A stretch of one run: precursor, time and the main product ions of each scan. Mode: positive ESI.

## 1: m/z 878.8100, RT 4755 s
vs, 70-100%: [605.6021 579.5822 577.5734]
m, 10-30%: [861.8452 578.5928]
w, 0-10%: [793.6286 607.6740 604.6344 603.7485 551.5291]

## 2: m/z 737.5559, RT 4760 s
vs, 70-100%: [263.2432]
s, 30-70%: [719.7258 663.5826]
m, 10-30%: [730.9635 613.7009 601.7085 519.4471 475.3660 245.1810 185.1884]

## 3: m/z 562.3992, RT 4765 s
vs, 70-100%: [544.5890]
m, 10-30%: [545.4915 540.0228 520.4689 485.3858]
w, 0-10%: [553.5432 531.5209 526.6950 397.4325 303.2653]

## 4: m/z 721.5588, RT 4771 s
vs, 70-100%: [183.9996]
s, 30-70%: [606.4901 595.3871]
m, 10-30%: [704.6517 661.4730 185.0669]
w, 0-10%: [703.9083 597.4619 580.6176]

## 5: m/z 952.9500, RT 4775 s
vs, 70-100%: [952.9432]
s, 30-70%: [935.8562]
m, 10-30%: [653.7396 651.6050 605.5970]
w, 0-10%: [911.0815 698.8301 675.8485 625.4835 621.8239]

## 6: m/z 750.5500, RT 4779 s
vs, 70-100%: [364.2507]
s, 30-70%: [732.6046 392.3732 390.3055 387.3795]
m, 10-30%: [626.5729 609.6425 361.3383]
w, 0-10%: [707.6172 184.0199]

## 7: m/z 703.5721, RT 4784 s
vs, 70-100%: [184.0336]
m, 10-30%: [685.6163 365.3284 364.2211]
w, 0-10%: [541.5864 340.3536 339.3185]

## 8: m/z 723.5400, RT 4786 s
vs, 70-100%: [599.5222]
m, 10-30%: [706.5507 664.5601 625.5974 597.5570 577.6251 365.2805]
w, 0-10%: [705.6550 364.2604 360.3289]

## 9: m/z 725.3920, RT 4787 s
vs, 70-100%: [666.6285 364.3051]
s, 30-70%: [707.5839 365.2608 351.3301]
m, 10-30%: [708.4066 627.7123 362.3069 361.3340 333.4125]

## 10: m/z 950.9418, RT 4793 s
vs, 70-100%: [933.8333 605.6785]
s, 30-70%: [932.9615 651.5758 647.7097]
m, 10-30%: [915.9703 785.8198 631.5507 603.7750 302.9712]

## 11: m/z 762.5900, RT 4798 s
vs, 70-100%: [184.0304]
s, 30-70%: [185.0525]
m, 10-30%: [577.5773]
w, 0-10%: [745.7203 744.7813 621.5978 385.3707 378.2978 186.0762]

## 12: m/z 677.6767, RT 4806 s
vs, 70-100%: [660.4597]
s, 30-70%: [659.7518 621.4362 617.5342 184.0859]
m, 10-30%: [661.4424 409.3625 353.4047 197.2458 183.0182]

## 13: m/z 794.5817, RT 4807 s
vs, 70-100%: [653.5752 184.0668]
s, 30-70%: [735.5654 549.4991 523.5379 521.4276]
m, 10-30%: [777.5564 495.4465]
w, 0-10%: [776.7134 535.5352]

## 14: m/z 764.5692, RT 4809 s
vs, 70-100%: [623.5917]
s, 30-70%: [378.2716 184.0238]
m, 10-30%: [746.8564 705.6098 579.7012 521.6179 493.5724]
w, 0-10%: [624.4111 507.6667]

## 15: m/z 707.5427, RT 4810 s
vs, 70-100%: [184.0217]
m, 10-30%: [581.2899 185.0327]
w, 0-10%: [694.0707 690.8948 689.6436 592.5967 583.5045 566.6307 561.6486]

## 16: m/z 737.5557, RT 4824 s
vs, 70-100%: [263.2401]
m, 10-30%: [719.8046 663.4858 601.7009 591.7169]
w, 0-10%: [720.4904 613.6527 583.5935 379.3922 184.0234]

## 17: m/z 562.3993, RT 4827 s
vs, 70-100%: [545.2300 544.3351]
s, 30-70%: [551.0809 502.6605 399.4040 279.2594 238.2009]
m, 10-30%: [415.3460 377.3622 235.2797]

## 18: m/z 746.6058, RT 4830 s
vs, 70-100%: [605.6084 184.0156]
m, 10-30%: [703.5172]
w, 0-10%: [729.6367 704.6232]

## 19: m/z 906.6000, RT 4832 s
vs, 70-100%: [605.6507]
s, 30-70%: [889.8311 821.5955 607.6725]
m, 10-30%: [646.6194 635.5955 633.5879 606.6913 604.7188 579.5736]

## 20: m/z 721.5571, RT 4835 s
vs, 70-100%: [184.0218]
s, 30-70%: [606.4968 595.3782]
m, 10-30%: [704.4145 703.4863 661.5949]
w, 0-10%: [597.5826 596.4638 469.3333 185.0777]

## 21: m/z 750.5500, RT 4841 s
vs, 70-100%: [390.2671 364.2784]
s, 30-70%: [732.6148 392.2471 387.2812]
m, 10-30%: [609.7311 365.2825 361.2297 359.3832]
w, 0-10%: [707.6416]

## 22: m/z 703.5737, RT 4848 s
vs, 70-100%: [184.0224]
m, 10-30%: [685.6761 365.2435 364.2689]
w, 0-10%: [695.2667 686.6902 605.6411 541.6140 340.3260 339.3370]

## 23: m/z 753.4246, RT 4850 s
vs, 70-100%: [393.3505 392.2903]
s, 30-70%: [379.3546 361.3802]
m, 10-30%: [736.5889 735.6869 390.3387 362.3040]
w, 0-10%: [612.6835 340.0215]

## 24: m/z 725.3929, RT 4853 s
vs, 70-100%: [666.6128 364.2391]
s, 30-70%: [707.5836 365.2700 351.4296]
m, 10-30%: [708.4862 682.6151 362.2976 361.3840]
w, 0-10%: [601.6058]

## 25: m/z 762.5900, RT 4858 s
vs, 70-100%: [184.0085]
m, 10-30%: [577.6090 184.9960]
w, 0-10%: [744.6104 621.6304 378.2584 185.9929]

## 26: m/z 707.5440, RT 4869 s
vs, 70-100%: [183.9779]
s, 30-70%: [185.0439]
w, 0-10%: [690.7249 689.5895 592.5521 583.6636 581.4343 580.4220 567.1486 186.1131]

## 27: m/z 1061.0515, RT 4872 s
vs, 70-100%: [925.6230]
s, 30-70%: [1042.6643 975.7040 959.8226 930.0529 817.7372 797.9312 628.9189 460.3442]
m, 10-30%: [1026.0160]

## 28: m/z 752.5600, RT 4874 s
vs, 70-100%: [392.2900]
s, 30-70%: [361.2834]
m, 10-30%: [734.7051 611.5757 364.3324]
w, 0-10%: [709.6769 393.3102 390.3361 389.3574 365.2307]

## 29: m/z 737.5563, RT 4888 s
vs, 70-100%: [737.5593 263.3033]
s, 30-70%: [663.5493 613.7945]
m, 10-30%: [729.2709 720.6671 719.5455 601.5716 475.2961 184.0899]

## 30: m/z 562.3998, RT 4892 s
vs, 70-100%: [544.6093]
s, 30-70%: [545.4305 540.3956 502.4854]
m, 10-30%: [547.3297 527.6893 491.5317 319.1974 282.2767 180.0790]

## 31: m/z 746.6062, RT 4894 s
vs, 70-100%: [605.6068 184.0453]
m, 10-30%: [703.5306]
w, 0-10%: [729.4689 728.4412 623.7803 604.6751 184.9759]

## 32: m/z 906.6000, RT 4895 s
vs, 70-100%: [605.6188]
s, 30-70%: [889.9020 821.6499 607.7159 606.7164]
m, 10-30%: [888.7957 646.6156 635.8323 633.7259 311.3616]

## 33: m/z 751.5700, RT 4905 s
vs, 70-100%: [733.6569 391.3614 388.2828 387.2931 365.3383 364.3077]
s, 30-70%: [627.6635 610.6206 392.3278 390.4435]

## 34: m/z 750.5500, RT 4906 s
vs, 70-100%: [364.2447]
s, 30-70%: [390.2884 387.3230]
m, 10-30%: [732.5576 609.6578 392.2597 361.2409]
w, 0-10%: [707.5961 626.6102 184.0997]

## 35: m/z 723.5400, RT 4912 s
vs, 70-100%: [599.6502]
m, 10-30%: [706.6034 705.6645 365.2916 364.2654]
w, 0-10%: [664.4640 625.5737 597.4646 577.6508 359.3858]

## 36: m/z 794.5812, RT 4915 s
vs, 70-100%: [653.6237 184.0305]
s, 30-70%: [735.6679 549.5284 523.5349 521.4862]
m, 10-30%: [614.6927 537.5956 535.5920 495.5272]

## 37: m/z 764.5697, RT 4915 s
vs, 70-100%: [184.0725]
s, 30-70%: [102.1274]
m, 10-30%: [185.0760]
w, 0-10%: [607.7227 606.8604 459.3590 445.3317 306.8196 216.1519 186.0767]

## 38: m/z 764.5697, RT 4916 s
vs, 70-100%: [623.6351]
s, 30-70%: [746.8865 493.5582]
m, 10-30%: [705.5139 579.5313 387.3232 378.3167]
w, 0-10%: [747.7419 679.7490 184.0735]

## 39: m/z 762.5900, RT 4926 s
vs, 70-100%: [184.0170]
m, 10-30%: [577.5826 184.9950]
w, 0-10%: [744.7830 719.6151 621.6630 506.5385 491.4490 378.3306 186.0586]

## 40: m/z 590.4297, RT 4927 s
vs, 70-100%: [573.4046]
w, 0-10%: [581.9387 572.6022 555.4907 529.4446 449.7259 434.3927 313.2599 265.1729 184.2041]

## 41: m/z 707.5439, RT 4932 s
vs, 70-100%: [184.0342]
m, 10-30%: [185.0909]
w, 0-10%: [690.7479 689.8916 663.4177 592.5596 581.4242 580.4767 561.6105 368.4339]

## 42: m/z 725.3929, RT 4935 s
vs, 70-100%: [666.5093]
s, 30-70%: [707.5281 365.3243 364.2858 361.2827 351.3812]
m, 10-30%: [708.5631 682.6263 627.6461 362.2769]

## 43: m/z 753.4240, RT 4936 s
vs, 70-100%: [393.2670 392.2654]
s, 30-70%: [735.6339 379.4050 362.3279 361.3622]
m, 10-30%: [736.4864 612.5417 364.3353 339.9643]

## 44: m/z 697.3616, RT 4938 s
vs, 70-100%: [680.3286 323.2861 311.2890]
m, 10-30%: [679.1272 599.5433 573.6418 339.9963 305.2836]
w, 0-10%: [577.6812 312.3610]

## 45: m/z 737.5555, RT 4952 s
vs, 70-100%: [263.2587]
s, 30-70%: [719.6261 601.5552]
m, 10-30%: [663.5857 613.7170 608.4481 591.7865 475.2454 419.3474 301.2557]

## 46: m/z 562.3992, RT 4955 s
vs, 70-100%: [544.5040]
s, 30-70%: [545.4025]
m, 10-30%: [547.3542 517.1433 512.6053 500.4872 436.9332 299.2250 282.0514 237.2759]

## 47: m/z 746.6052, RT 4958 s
vs, 70-100%: [605.5779 184.0320]
m, 10-30%: [703.5919]
w, 0-10%: [728.9571 704.7666 184.9039]

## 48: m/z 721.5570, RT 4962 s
vs, 70-100%: [184.0333]
s, 30-70%: [606.4061 595.4643]
m, 10-30%: [704.5164 661.4822 597.6033 185.0564]
w, 0-10%: [703.6620 607.4739 580.5240]

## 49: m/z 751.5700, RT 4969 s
vs, 70-100%: [733.6359 364.2433]
s, 30-70%: [627.6395 392.3297 391.2994 390.2524 388.3743 365.2511]
m, 10-30%: [610.5449 387.3400]

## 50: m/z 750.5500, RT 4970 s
vs, 70-100%: [390.3361 364.2363]
s, 30-70%: [732.6002 387.3399]
m, 10-30%: [609.6241 392.3783 365.2339 361.2988]
w, 0-10%: [707.6551 184.0343]

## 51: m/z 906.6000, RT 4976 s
vs, 70-100%: [821.6827 605.7075]
s, 30-70%: [646.5977 607.6600]
m, 10-30%: [770.7881 651.0160 633.6216 579.7449 577.6176 551.8001]

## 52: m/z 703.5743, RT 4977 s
vs, 70-100%: [184.0075]
m, 10-30%: [685.6235 365.2664 364.3348]
w, 0-10%: [695.2269 686.7618 605.5468 463.1848 340.3666 339.3595]

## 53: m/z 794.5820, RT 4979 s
vs, 70-100%: [653.6082 523.5178 184.0750]
s, 30-70%: [735.6473 549.5193 521.5824]
m, 10-30%: [776.9255 614.8074 535.5825 495.5690]

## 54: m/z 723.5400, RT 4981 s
vs, 70-100%: [599.6196]
m, 10-30%: [706.6487 705.6747 664.5170 625.5402 600.4546 365.3200 364.3406]
w, 0-10%: [681.5862 597.3671]

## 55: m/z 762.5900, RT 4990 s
vs, 70-100%: [184.0220]
m, 10-30%: [577.6263 185.9929 185.0021]
w, 0-10%: [744.9984 719.6613 621.6282 378.3776]

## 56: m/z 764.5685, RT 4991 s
vs, 70-100%: [623.5751]
s, 30-70%: [493.5330 378.3141 184.0591]
m, 10-30%: [746.7731 721.6769 605.6879 579.4918 521.5931 186.0299]

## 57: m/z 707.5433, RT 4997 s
vs, 70-100%: [184.0044]
s, 30-70%: [184.9409]
m, 10-30%: [592.4438 583.6063]
w, 0-10%: [690.5654 689.6824 581.4924 580.4386 561.6260 555.3708]

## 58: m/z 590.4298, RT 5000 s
vs, 70-100%: [573.4977]
w, 0-10%: [572.5696 554.3853 530.4084 503.5004 489.6613 321.3091 313.3204 308.3545 307.2966]

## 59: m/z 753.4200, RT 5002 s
vs, 70-100%: [393.3605 392.2670]
s, 30-70%: [735.6193 361.3737]
m, 10-30%: [365.3013 364.2899 362.2136]
w, 0-10%: [736.4872 612.5613 339.9716]

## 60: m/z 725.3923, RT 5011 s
vs, 70-100%: [666.5345 364.2218]
s, 30-70%: [707.5828 365.2834 362.3135 351.2687]
m, 10-30%: [708.4084 682.5568 627.6199 361.2371]

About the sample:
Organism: Homo sapiens
Acquired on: LTQ Orbitrap Velos
Preparation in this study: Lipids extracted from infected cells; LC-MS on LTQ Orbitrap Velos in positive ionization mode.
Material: cells
Dose: MOI 5
Time: 48 h post-infection
Method: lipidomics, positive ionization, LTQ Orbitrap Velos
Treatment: icSARS-CoV infection
Strain: 2B4
Title: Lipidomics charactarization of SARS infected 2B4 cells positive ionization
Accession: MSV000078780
